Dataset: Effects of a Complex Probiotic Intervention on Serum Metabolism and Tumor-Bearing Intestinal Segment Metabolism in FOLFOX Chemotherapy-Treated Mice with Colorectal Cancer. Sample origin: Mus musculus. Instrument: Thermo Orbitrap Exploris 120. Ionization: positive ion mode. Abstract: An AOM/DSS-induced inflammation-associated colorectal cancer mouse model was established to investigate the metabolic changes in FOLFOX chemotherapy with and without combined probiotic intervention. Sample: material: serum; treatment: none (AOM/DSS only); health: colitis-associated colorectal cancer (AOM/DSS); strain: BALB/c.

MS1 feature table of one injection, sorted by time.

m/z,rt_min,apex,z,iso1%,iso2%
430.378,0.20,2.6e6,1,19,-
163.050,0.20,1.2e5,-,-,-
74.098,0.21,3.1e5,-,-,-
74.100,0.21,1.3e5,-,-,-
74.101,0.21,6.4e4,-,-,-
248.070,0.25,1.7e6,-,-,-
151.087,0.25,1.2e6,-,-,-
110.060,0.25,4.6e5,-,-,-
355.070,0.26,3.0e6,-,-,-
918.755,0.26,2.8e6,1,70,-
908.239,0.26,2.8e6,-,-,-
833.242,0.26,2.6e6,-,-,-
994.785,0.26,1.4e6,-,-,-
942.755,0.26,1.2e6,-,-,-
714.620,0.27,2.8e6,-,-,-
1014.788,0.27,2.4e6,-,-,-
647.459,0.27,2.4e6,-,-,-
870.755,0.27,2.2e6,1,66,-
339.290,0.27,2.1e6,-,-,-
383.331,0.27,2.1e6,-,-,-
618.477,0.27,1.9e6,-,-,-
383.368,0.27,1.9e6,-,-,-
337.274,0.27,1.8e6,-,-,-
367.336,0.27,1.7e6,-,-,-
974.816,0.27,9.5e5,-,-,-
335.022,0.27,8.8e5,-,-,-
381.352,0.27,5.9e5,-,-,-
397.380,0.28,2.4e6,-,-,-
395.365,0.28,1.9e6,-,-,-
370.280,0.30,2.3e6,-,-,-
312.238,0.30,1.2e6,-,-,-
740.521,0.30,7.7e5,-,-,-
816.642,0.31,2.8e6,1,42,-
764.602,0.31,2.5e6,-,-,-
81.619,0.31,2.3e6,-,-,-
750.541,0.31,2.1e6,-,-,-
786.478,0.31,1.7e6,-,-,-
718.576,0.31,1.6e6,-,-,-
776.610,0.31,1.5e6,-,-,-
825.658,0.31,1.5e6,1,65,-
793.554,0.31,1.3e6,-,-,-
760.466,0.31,1.3e6,-,-,-
749.589,0.31,1.0e6,-,-,-
720.554,0.31,9.8e5,-,-,-
754.574,0.32,2.4e6,-,-,-
87.625,0.32,2.0e6,-,-,-
720.591,0.32,1.6e6,1,55,-
856.582,0.32,1.6e6,-,-,-
850.566,0.32,1.1e6,-,-,-
87.736,0.32,1.1e6,-,-,-
728.558,0.32,1.1e6,-,-,-
852.685,0.32,8.4e5,-,-,-
730.575,0.33,1.3e6,-,-,-
86.728,0.33,1.3e6,-,-,-
90.410,0.33,7.5e5,-,-,-
717.592,0.33,6.4e5,-,-,-
870.696,0.33,5.5e5,-,-,-
876.684,0.33,4.4e5,-,-,-
731.608,0.35,3.0e6,1,37,-
785.653,0.35,3.0e6,-,-,-
701.559,0.35,2.9e6,1,36,-
799.669,0.35,2.4e6,-,-,-
729.593,0.35,1.9e6,-,-,-
259.151,0.35,1.3e6,-,-,-
689.559,0.35,1.2e6,-,-,-
795.568,0.35,1.2e6,-,-,-
86.096,0.35,1.2e6,-,-,-
757.623,0.35,1.1e6,-,-,-
772.527,0.35,1.1e6,-,-,-
78.175,0.35,1.0e6,-,-,-
833.650,0.35,8.2e5,-,-,-
78.287,0.35,4.1e5,-,-,-
875.789,0.35,3.6e5,-,-,-
585.294,0.35,3.3e5,-,-,-
352.321,0.35,3.1e5,-,-,-
97.076,0.35,3.0e5,-,-,-
725.560,0.36,1.7e6,-,-,-
823.543,0.36,1.4e6,-,-,-
122.081,0.36,7.0e5,-,-,-
836.666,0.36,5.7e5,-,-,-
851.572,0.36,5.2e5,-,-,-
91.618,0.36,4.3e5,-,-,-
876.798,0.36,3.9e5,-,-,-
628.195,0.36,3.2e5,-,-,-
109.101,0.36,2.6e5,-,-,-
300.290,0.36,2.5e5,-,-,-
148.060,0.36,2.1e5,-,-,-
172.133,0.37,1.8e6,-,-,-
99.092,0.37,9.3e5,-,-,-
114.066,0.37,8.9e5,-,-,-
90.091,0.37,5.1e5,-,-,-
446.399,0.37,4.1e5,-,-,-
199.169,0.37,3.0e5,-,-,-
611.185,0.37,2.8e5,-,-,-
429.373,0.38,1.1e6,1,33,-
339.238,0.38,9.8e5,-,-,-
132.102,0.38,3.9e5,-,-,-
193.143,0.38,3.5e5,-,-,-
99.055,0.38,3.3e5,-,-,-
283.108,0.38,2.7e5,-,-,-
